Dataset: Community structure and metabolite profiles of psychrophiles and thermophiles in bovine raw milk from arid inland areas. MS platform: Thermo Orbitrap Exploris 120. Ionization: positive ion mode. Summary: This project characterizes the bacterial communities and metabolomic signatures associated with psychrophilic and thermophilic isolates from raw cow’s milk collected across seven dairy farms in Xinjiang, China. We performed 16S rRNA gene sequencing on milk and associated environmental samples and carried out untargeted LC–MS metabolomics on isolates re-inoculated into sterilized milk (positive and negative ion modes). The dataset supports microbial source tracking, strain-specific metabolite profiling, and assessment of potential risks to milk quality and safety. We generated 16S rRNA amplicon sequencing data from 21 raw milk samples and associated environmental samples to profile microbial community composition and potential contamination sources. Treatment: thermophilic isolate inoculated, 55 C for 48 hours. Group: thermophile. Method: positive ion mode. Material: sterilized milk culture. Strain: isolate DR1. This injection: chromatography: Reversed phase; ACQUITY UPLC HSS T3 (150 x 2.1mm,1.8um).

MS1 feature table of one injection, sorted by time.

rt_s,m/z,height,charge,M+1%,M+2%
58,160.9874,1.3e5,-,-,-
58,142.9767,1.0e5,-,-,-
58,178.9601,8.1e4,-,-,-
59,176.9598,2.4e5,-,-,-
59,168.0258,1.3e5,-,-,-
59,125.9866,1.4e5,-,-,-
59,115.9643,8.7e4,-,-,-
60,127.9796,1.9e5,-,-,-
60,146.9807,7.9e4,-,-,-
60,186.9933,6.6e4,-,-,-
60,134.0395,5.6e4,-,-,-
60,145.9902,8.5e4,-,-,-
60,123.0406,5.9e4,-,-,-
61,168.9830,1.1e5,-,-,-
61,162.9931,8.6e4,-,-,-
61,110.0203,5.7e5,-,-,-
61,115.9644,1.4e5,-,-,-
61,181.0334,7.4e4,-,-,-
61,144.9825,3.1e5,-,-,-
61,301.1418,1.9e5,1,19,-
61,139.9882,1.4e5,-,-,-
62,100.0141,9.6e4,-,-,-
62,182.0296,6.3e5,1,5,8
62,186.0091,7.9e4,-,-,-
62,125.9865,1.8e5,-,-,-
62,159.0135,1.6e5,-,-,-
62,140.9961,1.2e5,-,-,-
62,137.9878,6.0e5,-,-,-
62,120.0239,1.5e5,-,-,-
62,141.9836,5.4e4,-,-,-
63,190.9881,3.3e5,-,-,-
63,170.9821,2.4e5,-,-,-
63,173.9814,1.4e5,-,-,-
63,214.0041,1.4e5,-,-,-
63,143.0399,1.4e5,-,-,-
63,144.9978,1.4e5,-,-,-
63,180.0343,7.3e4,-,-,-
63,131.9506,6.4e4,-,-,-
63,102.0132,5.9e4,-,-,-
63,166.0186,5.5e4,-,-,-
63,168.0139,4.8e5,1,5,10
63,130.0082,1.6e5,-,-,-
64,196.0089,1.1e5,-,-,-
64,114.9718,6.0e5,-,-,-
64,193.9896,5.4e4,-,-,-
65,161.9700,7.2e4,-,-,-
65,142.9668,3.9e5,-,-,-
65,111.9686,1.6e5,-,-,-
65,178.1231,9.8e4,-,-,-
66,126.9719,6.8e5,1,3,-
66,225.1320,2.5e5,-,-,-
66,115.9643,2.1e5,-,-,-
66,294.8636,7.7e4,-,-,-
66,149.9565,6.5e4,-,-,-
66,275.8896,7.0e4,-,-,-
66,184.9860,2.4e5,1,7,-
66,143.9594,9.9e4,-,-,-
66,293.8559,6.1e4,-,-,-
67,303.8845,1.5e5,-,-,-
67,276.8974,1.5e5,-,-,-
67,204.9673,1.3e5,-,-,-
67,304.8926,1.2e5,-,-,-
67,259.8951,1.0e5,-,-,-
67,125.9865,1.8e5,-,-,-
67,241.8845,1.3e5,-,-,-
67,152.0568,4.9e5,-,-,-
67,282.9111,1.2e5,-,-,-
67,139.9636,1.2e5,-,-,-
67,186.9814,1.0e5,-,-,-
67,100.0113,1.2e5,-,-,-
67,280.1631,9.1e4,-,-,-
68,159.9694,7.0e5,1,21,-
68,200.9729,5.4e5,-,-,-
68,124.0872,5.4e5,-,-,-
68,222.1131,3.0e5,-,-,-
68,128.9511,2.8e5,-,-,-
68,163.1234,2.6e5,-,-,-
68,385.3439,1.4e5,-,-,-
68,229.9752,1.3e5,-,-,-
68,180.9902,6.7e4,-,-,-
68,158.1543,5.1e5,1,10,-
68,298.1153,2.2e5,-,-,-
68,245.0774,1.8e5,-,-,-
68,150.0587,1.8e5,-,-,-
68,128.0709,1.7e5,-,-,-
68,282.1203,1.6e5,-,-,-
68,175.0540,1.5e5,-,-,-
68,169.9778,1.5e5,-,-,-
68,334.1141,1.4e5,-,-,-
68,253.1287,1.3e5,-,-,-
68,230.9831,1.1e5,-,-,-
68,203.9720,1.1e5,-,-,-
68,270.1555,1.0e5,-,-,-
68,246.9780,9.8e4,-,-,-
68,125.0713,9.3e4,-,-,-
68,102.0914,9.3e4,-,-,-
68,306.0405,8.6e4,-,-,-
68,345.0026,8.5e4,-,-,-
68,200.1287,7.9e4,-,-,-
68,166.0728,7.7e4,-,-,-
68,170.0816,6.7e4,-,-,-
68,213.1240,6.7e4,-,-,-
68,259.0568,6.6e4,-,-,-
68,168.9757,6.0e4,-,-,-
68,232.0274,5.8e4,-,-,-
68,150.0779,5.5e4,-,-,-
68,123.0556,5.4e4,-,-,-
68,275.1109,5.9e5,1,8,-
68,160.1336,5.3e5,1,10,-
68,173.0788,4.7e5,-,-,-
68,266.1255,4.4e5,-,-,-
68,151.0969,3.9e5,-,-,-
68,521.3364,3.7e5,1,26,35
68,215.1395,3.7e5,1,15,-
68,164.9724,3.3e5,-,-,-
68,165.0550,3.1e5,1,14,-
68,247.1672,3.0e5,-,-,-
68,136.0621,2.6e5,-,-,-
68,162.9719,2.3e5,-,-,-
68,207.1133,2.0e5,-,-,-
68,140.9875,1.9e5,-,-,-
68,136.0760,1.7e5,-,-,-
68,261.0952,1.7e5,-,-,-
68,229.1552,1.6e5,-,-,-
68,343.9945,1.6e5,-,-,-
68,205.9991,1.5e5,-,-,-
68,352.1248,1.5e5,-,-,-
68,156.1387,1.3e5,-,-,-
68,133.5151,1.2e5,-,-,-
68,121.0399,1.2e5,-,-,-
68,269.0887,1.1e5,-,-,-
68,189.0698,1.1e5,-,-,-
68,305.1224,1.0e5,-,-,-
68,122.0967,1.0e5,-,-,-
68,384.2240,9.7e4,-,-,-
68,275.0754,9.4e4,-,-,-
68,133.0993,9.0e4,-,-,-
68,221.9827,8.8e4,-,-,-
68,121.0650,8.8e4,-,-,-
68,308.0886,8.8e4,-,-,-
68,114.0552,8.7e4,-,-,-
68,163.9736,8.7e4,-,-,-
68,169.0976,8.6e4,-,-,-
68,237.1241,8.5e4,-,-,-
68,238.1444,8.4e4,-,-,-
68,108.0810,8.3e4,-,-,-
68,316.1033,8.3e4,-,-,-
68,166.0979,7.8e4,-,-,-
68,296.1361,7.5e4,-,-,-
68,287.1137,7.2e4,-,-,-
68,286.1405,7.1e4,-,-,-
68,186.0766,7.0e4,-,-,-
68,180.1388,7.0e4,-,-,-
68,382.2084,6.8e4,-,-,-
68,210.1132,6.7e4,-,-,-
68,287.9808,6.3e4,-,-,-
68,205.0004,6.3e4,-,-,-
68,203.1786,6.1e4,-,-,-
68,276.1017,6.0e4,-,-,-
68,289.0903,5.9e4,-,-,-
68,196.0974,5.9e4,-,-,-
68,198.1495,5.7e4,-,-,-
68,110.0603,5.5e4,-,-,-
68,147.0444,5.4e4,-,-,-
68,221.1292,5.4e4,-,-,-
69,273.0953,2.4e5,-,-,-
69,146.1179,1.3e5,-,-,-
69,203.9985,1.1e5,-,-,-
69,153.0411,1.1e5,-,-,-
69,244.9988,9.7e4,-,-,-
69,180.9827,8.2e4,-,-,-
69,138.0917,8.2e4,-,-,-
69,180.1024,8.1e4,-,-,-
69,155.9750,7.7e4,-,-,-
69,269.9703,7.4e4,-,-,-
69,193.0976,7.2e4,-,-,-
69,208.1338,7.0e4,-,-,-
69,177.0663,7.0e4,-,-,-
69,191.1296,6.8e4,-,-,-
69,394.1353,6.7e4,-,-,-
69,161.9734,6.4e4,-,-,-
69,112.0508,6.1e4,-,-,-
69,258.1091,6.0e4,-,-,-
69,111.9847,6.0e4,-,-,-
69,290.0868,5.8e4,-,-,-
69,282.1921,5.8e4,-,-,-
69,146.0815,5.5e4,-,-,-
69,217.1551,1.1e5,-,-,-
69,146.9617,9.1e4,-,-,-
69,346.2233,7.6e4,-,-,-
69,174.5411,6.7e4,-,-,-
69,193.1752,6.4e4,-,-,-
69,100.5101,5.5e5,-,-,-
69,174.1493,1.3e5,-,-,-
69,290.2333,1.2e5,-,-,-
69,183.9894,5.8e4,-,-,-
69,126.0552,7.8e4,-,-,-
70,127.0505,3.9e5,-,-,-
70,302.1970,3.6e5,1,18,-
70,156.9910,8.5e4,-,-,-
